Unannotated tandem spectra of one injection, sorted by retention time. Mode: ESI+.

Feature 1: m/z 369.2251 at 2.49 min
112.0350:8 165.0515:8 232.1733:9 245.0445:7 250.1167:8 261.0601:7 285.1102:7 305.0858:9 307.1291:7 311.1083:10 315.1794:8 320.9774:8 351.1731:8 351.2255:8 367.1207:10 367.1762:45 367.2095:49 369.2245:100

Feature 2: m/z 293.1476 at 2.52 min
91.0476:4 99.0727:4 147.0766:4 170.0462:4 171.1154:3 173.0914:4 183.0809:4 203.1037:4 209.1125:3 212.0609:4 216.0784:5 219.0883:4 253.0876:5 264.0785:4 266.0752:4 267.1335:4 291.1827:3 293.1475:100

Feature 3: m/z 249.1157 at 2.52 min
126.0426:2 131.0817:5 142.0781:3 144.0939:3 146.0766:3 157.0788:5 159.0768:6 161.0941:3 170.0890:3 173.0934:3 181.0599:3 187.0720:6 189.0934:3 219.1030:5 221.1160:3 227.1035:4 238.1156:5 249.1120:100

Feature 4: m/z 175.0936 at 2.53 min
83.0769:7 84.0844:4 111.0754:31 112.0765:9 129.0868:4 130.0594:8 130.0911:5 139.0528:5 139.0716:15 140.0742:6 157.0847:66 158.0759:6 161.0645:8 175.0927:100

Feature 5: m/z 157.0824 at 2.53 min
83.0790:100 87.0707:9 111.0757:55 114.0455:5 129.0849:6 139.0735:8 157.0827:21

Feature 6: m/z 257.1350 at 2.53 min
130.0836:6 133.0976:8 135.1139:7 143.0918:9 173.0903:7 179.1000:7 193.0808:9 197.0784:6 205.0886:11 217.0822:7 219.0263:6 221.1129:9 223.1319:9 231.0471:7 237.0686:8 239.1595:8 250.0953:6 257.1312:100

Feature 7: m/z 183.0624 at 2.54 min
95.0472:7 95.0821:6 123.0387:67 123.1132:6 125.9803:5 137.1284:5 140.0415:7 153.0493:5 154.0430:4 155.0661:100 159.0583:5 159.9648:10 165.0521:4 167.1082:4 169.9586:4 173.0819:8 179.0235:4 183.0646:76

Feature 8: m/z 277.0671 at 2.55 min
99.0580:5 129.0478:21 165.0843:7 167.0700:5 169.1150:5 175.0778:5 177.9683:5 179.0849:6 188.0885:5 192.1317:5 197.0134:5 210.1750:6 235.0889:6 247.0446:6 274.0789:5 275.0769:6 275.1073:7 277.0684:100

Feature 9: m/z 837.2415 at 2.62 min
156.0080:18 249.1100:7 267.1210:6 285.0194:100 286.0225:13 287.0161:37

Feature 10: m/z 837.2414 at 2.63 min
156.0077:20 249.1123:9 267.1235:10 285.0198:100 286.0230:13 287.0151:43 575.2116:10 576.2111:4

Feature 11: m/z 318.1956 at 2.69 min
80.0486:34 89.0536:93 102.0624:57 124.0770:33 133.0538:19 133.0818:100 149.0540:40 150.0543:23 155.0927:27 177.1089:60 199.1212:17 224.0656:16 231.0778:17 240.0791:40 243.0755:17 270.2078:33 273.1454:13 297.0932:17

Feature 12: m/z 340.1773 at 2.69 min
109.0604:5 124.0774:3 133.0814:3 137.0569:4 153.0860:4 163.0728:5 165.0959:3 179.1002:3 199.0526:3 237.0680:4 252.0966:6 277.2112:3 280.1100:3 308.0622:3 323.1512:4 338.1082:25 338.1732:8 340.1776:100

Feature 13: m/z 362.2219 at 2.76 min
80.0457:15 89.0545:69 102.0629:43 124.0780:22 131.0390:8 133.0821:100 142.0821:10 146.0858:15 155.0982:37 156.0988:8 163.0739:8 177.1099:82 212.1322:7 221.1342:28 235.1073:7 249.1806:10 360.1601:11 360.2043:8

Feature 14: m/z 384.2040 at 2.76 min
89.0527:2 99.0390:1 117.0681:1 149.0930:1 153.0893:1 177.1093:2 183.0962:2 207.1044:1 211.1088:1 221.1539:2 260.1279:2 267.0624:1 267.1211:3 325.1795:2 347.1792:1 381.6982:2 382.1933:2 384.2042:100

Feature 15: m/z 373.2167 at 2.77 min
89.0548:4 109.0961:8 133.0821:7 133.0961:5 135.1131:18 144.0733:9 175.1458:14 193.1564:32 194.1583:5 211.1675:100 212.1714:8

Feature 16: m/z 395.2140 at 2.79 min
89.0534:91 133.0816:57 144.0746:42 166.0867:79 177.1095:19 188.1008:36 209.0780:10 210.1188:19 211.0922:100 211.1651:13 221.1390:35 232.1308:11 245.0689:8 291.1456:8 300.1412:17 377.1924:9 393.1858:47 393.2244:18

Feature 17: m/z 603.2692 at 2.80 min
227.0561:9 245.0680:13 263.0791:10 415.1636:100 416.1682:23 433.1719:4

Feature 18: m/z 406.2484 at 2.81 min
80.0479:26 87.0395:13 89.0533:100 90.0578:11 102.0622:12 111.0669:12 124.0763:24 133.0814:99 146.0902:14 155.0962:40 164.1042:10 177.1097:76 178.1124:8 195.1215:7 199.1253:23 221.1362:14 257.0446:6 267.0914:9

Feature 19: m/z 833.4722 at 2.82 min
89.0521:1 161.0950:1 181.0450:1 221.1363:1 307.1618:1 343.1027:1 353.1943:2 409.2173:1 421.2259:1 494.2390:1 498.1946:1 499.1902:1 777.2249:1 796.4158:1 812.4888:1 829.5220:2 831.2254:4 833.4714:100

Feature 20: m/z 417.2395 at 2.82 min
89.0537:100 122.0590:8 133.0819:66 144.0723:31 155.0962:9 166.0861:45 177.1082:35 188.1002:37 193.0839:13 210.1159:34 217.0998:9 232.1292:15 245.0681:32 263.0788:22 267.0839:9 401.1561:14 415.0973:10 415.1657:25

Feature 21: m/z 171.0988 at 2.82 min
79.0468:10 80.0543:4 83.0150:6 83.0390:5 83.0788:30 97.0945:84 101.0893:7 107.0808:31 109.0909:4 117.0581:8 125.0922:100 127.0316:5 135.0823:10 148.0157:4 153.0898:27 154.0892:7 155.1041:5 159.0579:6

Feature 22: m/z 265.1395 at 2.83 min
108.0505:1 139.1059:1 144.0317:1 162.0746:1 165.0447:1 173.0972:1 185.1115:1 191.1074:1 192.0814:1 201.0787:2 203.1820:1 208.0600:1 209.1140:6 210.0638:1 210.1163:1 231.1354:2 249.1475:4 265.1397:100

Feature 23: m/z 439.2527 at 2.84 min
87.0375:5 89.0535:88 133.0815:84 144.0730:61 155.0959:6 166.0877:100 177.1081:40 178.1099:6 188.1011:62 199.1225:6 210.1141:46 221.1364:19 232.1295:17 254.1423:16 265.1640:6 276.1549:8 437.2166:20 439.2468:14

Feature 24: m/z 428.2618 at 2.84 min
80.0480:16 87.0377:13 89.0536:88 102.0625:16 124.0757:18 125.0555:6 133.0813:100 135.0863:7 146.0892:11 155.0950:37 164.1030:12 168.1040:12 175.0929:7 177.1082:64 199.1231:26 221.1374:17 243.1492:11 426.2674:5

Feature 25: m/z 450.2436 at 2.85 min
89.0527:2 122.0576:1 133.0802:3 144.0748:1 166.0887:2 177.1062:2 232.1279:2 265.1424:1 285.0898:1 320.1719:1 408.9796:1 439.2593:1 439.7600:2 447.2335:2 447.7345:5 448.1650:1 448.2390:2 450.2436:100

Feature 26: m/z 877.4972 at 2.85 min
153.0842:2 177.1017:1 181.0442:2 257.1549:2 351.1791:2 353.1895:2 448.1946:2 453.3065:1 532.1929:2 549.1569:3 661.8207:2 707.3607:1 718.4842:1 768.3334:2 850.4080:1 851.5074:1 873.5452:2 877.4973:100

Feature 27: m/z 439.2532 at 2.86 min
89.0542:45 133.0833:13 144.0743:28 166.0866:28 177.1081:57 188.1013:33 199.1245:17 210.1134:27 211.0996:12 221.1371:23 232.1250:26 258.0970:11 265.1431:12 267.1211:14 267.1624:16 421.2205:19 437.2122:59 437.2492:100

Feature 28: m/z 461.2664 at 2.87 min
89.0537:77 133.0815:100 134.0852:9 144.0726:54 153.0773:7 155.0953:10 166.0874:81 177.1091:50 178.1124:10 188.1017:50 199.1237:11 210.1132:41 221.1379:16 232.1280:36 254.1405:25 265.1637:8 283.1772:7 461.2612:23

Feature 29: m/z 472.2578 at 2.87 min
89.0538:3 133.0816:3 144.0724:3 155.0928:1 166.0889:2 177.1079:2 181.0515:1 188.1033:3 210.1146:4 221.1414:1 254.1407:1 439.2501:1 461.2706:3 469.2449:8 469.7483:7 470.2570:4 470.7468:1 472.2569:100

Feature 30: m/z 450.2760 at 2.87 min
80.0482:24 89.0546:87 90.0582:11 102.0616:20 124.0776:17 133.0818:100 134.0887:19 146.0895:22 155.0962:45 168.1038:15 175.0942:10 177.1087:64 178.1135:10 199.1219:29 221.1384:28 232.1307:10 265.1399:15 309.1941:11

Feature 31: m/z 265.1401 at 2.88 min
85.0573:2 99.0384:3 107.0444:2 123.0749:2 128.0808:2 141.0861:2 168.0695:2 189.0881:2 195.0437:2 197.0244:2 207.1305:4 209.1145:3 223.1316:3 231.1405:3 249.1103:7 263.0841:2 263.1230:2 265.1391:100

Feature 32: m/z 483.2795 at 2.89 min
89.0536:100 124.0773:12 133.0818:90 134.0847:13 144.0737:58 155.0984:11 166.0865:75 177.1082:45 188.1010:54 199.1217:11 210.1141:39 221.1342:10 232.1292:33 254.1414:17 265.1642:12 276.1545:10 481.2379:17 481.2719:12

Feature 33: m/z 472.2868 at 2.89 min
89.0536:73 102.0633:15 124.0750:16 131.0676:6 133.0817:100 134.0899:5 146.0901:13 155.0959:32 164.1021:4 177.1097:59 199.1215:25 221.1383:21 265.1642:5 276.1543:4 469.2502:10 469.7542:11 470.7486:4

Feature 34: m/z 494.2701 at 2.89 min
89.0536:2 133.0794:1 144.0748:2 151.0344:4 166.0879:3 169.0457:2 177.1091:1 185.0786:2 188.1009:2 254.1426:1 283.1510:2 313.0880:1 483.2777:3 483.7827:2 491.2591:7 491.7638:4 492.2643:3 494.2693:100

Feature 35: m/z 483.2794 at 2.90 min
87.0370:13 89.0540:100 133.0823:85 144.0732:62 155.0973:16 166.0874:91 177.1087:44 188.0999:90 210.1169:36 221.1360:20 232.1298:13 243.1541:8 254.1403:23 276.1554:10 277.1613:7 283.1687:8 481.2621:26 483.2729:42

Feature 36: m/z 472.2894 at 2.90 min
80.0473:39 87.0397:13 89.0524:57 102.0619:38 124.0752:21 133.0808:100 146.0925:20 155.0956:42 166.0887:13 168.1052:10 177.1098:80 178.1098:22 190.1145:11 199.1234:26 221.1353:28 265.1450:18 461.2690:10 469.2509:23

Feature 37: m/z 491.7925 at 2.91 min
89.0543:95 90.0569:8 102.0624:16 124.0757:30 133.0822:100 144.0715:11 155.0967:17 166.0869:12 168.1031:9 177.1088:70 199.1243:25 210.1154:9 221.1368:27 243.1485:9 265.1627:11 283.1505:9 284.1566:8 483.2779:15

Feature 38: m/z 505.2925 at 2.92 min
89.0540:100 133.0806:72 144.0735:62 155.0940:17 166.0867:74 177.1099:36 188.1025:52 210.1151:58 221.1351:16 232.1263:41 233.0768:26 254.1407:28 267.0499:15 276.1545:12 293.1354:18 295.0490:56 313.0579:38 505.2890:12

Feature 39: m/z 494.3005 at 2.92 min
80.0474:9 89.0537:58 102.0616:19 124.0758:26 131.0672:11 133.0810:100 146.0886:13 155.0952:33 177.1096:43 199.1251:19 221.1354:23 233.0771:8 267.0518:7 283.1517:17 301.0925:15 303.0284:16 491.2595:16 491.7676:10

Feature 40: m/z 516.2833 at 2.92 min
89.0541:2 133.0806:5 144.0732:2 166.0879:4 188.0981:2 193.1566:2 209.1561:2 211.1652:8 221.1339:2 233.0802:4 305.1331:3 307.1497:4 309.1721:2 505.2948:2 513.2712:9 513.7726:2 514.2812:2 516.2823:100

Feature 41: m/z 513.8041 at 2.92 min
89.0528:48 133.0826:100 144.0742:38 151.1085:30 177.1113:48 188.1027:31 191.1373:37 211.1671:82 230.0644:27 233.0758:85 300.9863:27 303.1199:41 305.1374:51 505.2918:71 505.7938:59 511.2055:31 511.2961:31 512.2433:38

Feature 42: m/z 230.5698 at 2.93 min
105.0281:100 106.0314:9 145.0122:12 149.0570:34 150.0587:16 160.9887:12 163.0236:20 165.9910:5 178.9981:28 181.0334:12 197.0098:49 207.0515:21 215.0197:33 225.0629:18

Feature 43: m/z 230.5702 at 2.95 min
105.0274:100 106.0301:7 145.0104:9 149.0564:26 150.0590:15 160.9865:12 163.0235:12 178.9989:51 197.0096:37 207.0513:36 215.0196:33 225.0636:12

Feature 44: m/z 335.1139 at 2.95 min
230.0686:100 231.0712:5 267.0553:6

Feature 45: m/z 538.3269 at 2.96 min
80.0472:15 87.0390:16 89.0542:68 124.0758:23 133.0818:91 142.0855:10 146.0922:22 151.0406:11 155.0952:46 168.1019:13 177.1091:100 178.1116:15 199.1237:39 221.1362:32 230.0707:12 243.1499:33 535.2896:22 536.2887:14

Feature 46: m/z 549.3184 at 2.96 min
89.0527:9 133.0813:15 144.0725:9 166.0867:6 177.1090:7 188.1010:11 210.1143:6 221.1381:5 232.1277:10 233.0759:11 234.0820:5 337.1030:100 338.1066:18

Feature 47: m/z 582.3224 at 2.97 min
89.0555:1 133.0827:3 144.0726:1 166.0873:3 177.1097:2 188.0991:3 232.1284:3 254.1411:1 267.1551:1 337.0944:1 351.1812:2 571.3325:3 571.8317:1 572.3410:1 579.3115:11 579.8406:6 580.3439:6 582.3226:100

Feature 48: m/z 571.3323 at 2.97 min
89.0532:66 133.0818:100 144.0744:50 166.0884:50 177.1087:37 184.0718:13 188.1009:45 210.1121:43 221.1366:19 232.1294:40 254.1411:42 265.1617:10 276.1559:15 365.1340:36 567.7957:8 568.2953:11 569.3161:13 571.3297:19

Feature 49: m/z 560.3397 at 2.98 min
87.0379:11 89.0535:63 102.0613:9 124.0749:10 133.0807:100 134.0873:9 155.0954:24 177.1079:69 199.1231:29 221.1382:36 243.1488:9 265.1577:13 337.1063:25 349.1621:10 351.1774:24 549.3207:7 557.2998:8 557.8087:10

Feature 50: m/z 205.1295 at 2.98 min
107.0798:2 114.0515:3 145.0099:2 148.1151:3 149.0923:3 164.0621:2 165.1325:4 172.0577:4 175.0836:4 178.1131:15 179.1205:3 182.0653:3 184.1013:4 193.0785:6 194.0956:5 196.1262:2 203.0873:4 205.1274:100

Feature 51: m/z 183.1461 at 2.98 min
119.0105:5 121.0954:4 137.0949:4 139.1098:6 141.9462:4 149.0908:4 155.1050:5 156.1352:100 161.0154:4 165.0892:9 165.1230:7 166.9389:6 183.1442:39

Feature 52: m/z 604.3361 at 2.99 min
89.0543:3 133.0816:3 144.0735:2 166.0854:2 177.1020:1 232.1247:2 254.1369:2 276.1549:1 319.1342:1 351.1794:1 365.1418:1 463.2411:1 593.3493:3 593.8428:2 601.3252:8 601.8505:6 602.3599:5 604.3361:100

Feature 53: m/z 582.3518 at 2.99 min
87.0396:18 89.0540:65 102.0628:22 124.0751:13 133.0812:100 134.0844:10 155.0974:24 177.1088:67 199.1231:15 221.1356:34 243.1521:12 265.1646:18 287.1756:10 337.1029:8 579.3148:20 579.8115:19 579.8470:10 580.3449:17

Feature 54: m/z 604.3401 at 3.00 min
89.0536:17 102.0624:3 133.0813:27 155.0959:6 168.1027:3 177.1090:19 188.1008:3 199.1209:5 221.1362:11 243.1474:6 265.1608:6 351.1774:4 593.3463:4 593.8439:3 601.3223:6 601.8436:9 602.3626:6 604.3345:100

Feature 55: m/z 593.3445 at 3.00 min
89.0532:54 133.0824:100 144.0729:29 166.0870:46 177.1117:50 188.0990:57 190.1186:14 210.1102:22 221.1339:21 232.1273:57 254.1400:15 277.1022:44 335.1821:29 337.1020:60 351.1767:15 590.3235:14 590.8081:16 593.3383:26

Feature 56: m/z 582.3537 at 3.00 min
80.0480:11 87.0402:15 89.0538:72 133.0818:100 146.0916:14 155.0967:35 177.1122:59 199.1241:16 221.1367:35 243.1538:11 265.1461:17 267.1568:31 323.1465:15 337.1022:27 353.2091:12 579.3127:31 579.3592:16 580.3456:16

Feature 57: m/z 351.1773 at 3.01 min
143.0992:3 145.0935:3 149.0528:3 160.0559:3 165.0828:3 235.0956:34 236.0949:5 277.1045:6 279.1951:4 293.1309:10 305.1846:3 331.2010:4 333.1675:3 333.2082:4 349.1215:4 349.1613:18 349.1985:10 351.1776:100

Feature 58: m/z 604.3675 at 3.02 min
87.0389:30 89.0545:81 124.0768:19 133.0820:100 155.0953:32 177.1106:94 199.1226:63 221.1355:65 243.1511:27 277.1019:57 278.1101:18 289.1417:18 305.1408:19 337.1054:39 349.1959:17 351.1743:25 351.2122:32 365.1280:28

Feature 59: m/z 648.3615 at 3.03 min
89.0539:5 102.0646:4 133.0818:26 144.0743:5 177.1112:17 221.1358:4 265.1656:4 287.1813:4 335.1870:4 337.1038:43 338.1065:5 365.1979:4 637.3690:5 637.8708:7 645.3528:4 645.8791:11 646.3793:9 648.3624:100

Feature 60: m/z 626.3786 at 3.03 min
89.0531:8 133.0810:20 221.1383:5 623.0322:100 623.3273:5 624.0329:29

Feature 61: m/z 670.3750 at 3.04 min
87.0374:2 89.0530:5 133.0828:9 166.0890:3 175.0925:2 177.1098:4 199.1245:2 210.1163:2 221.1318:4 232.1267:2 353.1688:2 353.1999:2 371.2267:2 659.3893:4 667.3559:4 667.9003:9 668.3970:8 670.3749:100

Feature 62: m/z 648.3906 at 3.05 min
89.0568:9 124.0779:4 133.0835:22 177.1097:17 199.1247:8 221.1363:20 265.1631:8 305.1382:5 335.1857:6 337.1046:100 338.1068:23 349.1916:6 351.2152:8 353.2118:6 485.2576:5 645.3410:7 645.8820:12 646.3949:11

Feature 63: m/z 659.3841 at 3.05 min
89.0536:18 133.0827:36 144.0717:11 166.0872:11 177.1094:15 181.0464:100 182.0502:23 210.1146:16 232.1310:16 281.1510:14 298.1676:10 316.1174:16 335.1816:12 337.1012:12 343.1030:31 344.1088:11 656.3589:15 656.8322:9

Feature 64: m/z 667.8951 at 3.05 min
80.0472:20 89.0544:23 124.0752:17 133.0812:100 144.0719:16 155.0955:25 177.1093:74 199.1200:23 221.1375:64 232.1292:23 265.1657:16 287.1648:19 317.1149:16 337.1034:26 351.1811:27 351.2170:47 353.2253:21 667.8940:29

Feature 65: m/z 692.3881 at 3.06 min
81.0266:3 89.0532:6 133.0829:11 146.0868:4 177.1117:6 188.1002:5 232.1300:3 291.1601:3 349.1590:3 349.2025:4 351.2193:5 377.1590:4 379.1675:3 409.2647:3 689.3823:6 689.9060:10 690.4119:10 692.3877:100

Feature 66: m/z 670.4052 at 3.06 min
87.0408:21 89.0544:59 117.0682:18 124.0775:17 133.0831:100 146.0898:20 155.0926:29 164.0980:17 169.0789:18 177.1097:40 199.1232:34 221.1402:23 283.1691:17 368.2141:19 391.1657:18 667.3271:20 667.3795:28 667.8782:29

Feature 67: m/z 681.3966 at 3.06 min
89.0544:23 133.0829:47 144.0719:28 177.1108:49 188.1002:20 221.1365:21 232.1278:24 337.1046:58 338.1067:22 351.2124:20 365.1367:100 365.1903:28 366.1401:64 366.2012:17 367.2127:24 677.8721:23 679.3209:16 681.4023:18

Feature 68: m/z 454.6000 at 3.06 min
87.0394:24 89.0532:67 102.0621:59 133.0830:94 144.0711:55 146.0871:26 166.0858:64 168.1058:30 177.1061:65 188.1019:42 210.1128:24 221.1385:53 233.0761:27 254.1426:36 451.2611:34 452.1619:30 452.2344:100 452.2687:85

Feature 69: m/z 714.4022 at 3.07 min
89.0536:4 133.0800:8 144.0726:3 165.0886:3 166.0892:4 177.0956:3 199.1227:6 308.2005:3 349.2141:3 367.2150:4 371.1111:3 383.1944:5 703.4020:3 711.2625:3 711.4009:12 711.9229:25 712.4178:15 714.4015:100

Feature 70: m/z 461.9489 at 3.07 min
80.0473:34 87.0400:14 89.0527:83 102.0635:36 124.0739:25 133.0812:100 134.0858:12 152.0594:13 155.0922:24 175.0861:11 177.1105:95 188.1075:12 199.1270:12 210.1146:13 221.1420:19 233.0750:45 459.2466:12 460.1635:11

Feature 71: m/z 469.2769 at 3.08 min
87.0354:9 89.0516:41 102.0629:16 124.0764:20 133.0820:38 146.0899:12 155.0955:12 166.0868:33 177.1086:15 188.1005:13 207.7821:9 210.1144:16 261.1091:9 309.1657:10 353.2166:9 449.2528:12 466.2211:10 467.2574:100

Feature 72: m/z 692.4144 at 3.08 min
89.0543:63 102.0595:37 133.0809:40 155.0969:50 177.1101:96 188.1007:37 309.1936:55 349.2000:62 351.1863:39 351.2115:62 353.2022:41 365.1888:49 377.1942:31 379.1701:35 379.2038:34 381.2233:47 383.2037:45 689.9087:100

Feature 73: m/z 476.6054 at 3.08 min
80.0484:24 87.0370:6 89.0536:61 102.0622:19 124.0773:32 125.0911:7 133.0823:100 146.0895:19 155.0962:28 166.0860:9 177.1093:58 199.1231:13 210.1141:9 221.1324:12 233.0800:6 265.1432:6 265.1692:6 267.1566:6

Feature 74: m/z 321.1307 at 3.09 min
111.0895:2 133.0518:2 141.0888:3 153.0557:3 169.0964:2 183.0778:2 183.1030:2 224.1044:2 229.0706:2 235.1243:2 247.0905:4 249.1423:2 258.0818:2 319.0783:2 319.1144:14 319.1526:5 319.1810:4 321.1295:100

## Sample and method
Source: Homo sapiens
MS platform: maXis
Material: skin
Clinical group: healthy
Title: DrugMetabolism
